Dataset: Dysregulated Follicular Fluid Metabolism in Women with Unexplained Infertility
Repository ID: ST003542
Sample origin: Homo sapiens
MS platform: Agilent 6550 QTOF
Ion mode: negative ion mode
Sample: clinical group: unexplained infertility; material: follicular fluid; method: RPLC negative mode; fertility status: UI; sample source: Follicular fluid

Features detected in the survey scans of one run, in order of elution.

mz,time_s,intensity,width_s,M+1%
429.1918,351,4.8e2,22,-
296.9893,351,4.7e2,8,-
162.9982,351,4.3e2,9,-
155.8609,354,1.3e3,41,-
304.9785,354,8.5e2,13,-
254.9828,354,7.4e2,11,-
192.8866,354,6.2e2,25,-
410.9885,354,6.1e2,29,-
226.9926,354,4.6e2,26,-
271.0007,354,3.9e2,12,-
515.0033,354,3.4e2,10,-
280.9829,355,9.7e2,11,-
362.9945,355,8.2e2,15,-
376.9923,355,7.0e2,12,-
246.9977,355,6.3e2,17,-
479.0463,355,5.7e2,13,-
313.1181,355,5.5e2,11,-
158.9161,355,5.1e2,26,-
492.9953,355,4.6e2,12,-
460.9872,355,4.4e2,13,-
513.0156,355,4.3e2,19,-
131.8876,355,4.1e2,28,-
168.9886,355,3.4e2,9,-
132.8793,356,1.2e3,9,-
365.1393,356,1.0e3,19,-
374.9852,356,8.7e2,17,-
264.9888,356,8.4e2,12,-
360.9896,356,7.5e2,32,-
262.9909,356,6.2e2,11,-
294.9777,356,4.8e2,18,-
529.0188,356,4.0e2,11,-
531.0113,356,3.3e2,13,-
378.9983,357,8.1e2,36,-
432.9980,357,7.4e2,12,-
268.9845,357,7.4e2,14,-
159.8444,357,6.0e2,29,-
226.8678,357,5.3e2,8,-
786.4731,357,5.2e2,12,-
348.1931,357,4.7e2,8,-
206.9856,357,4.0e2,16,-
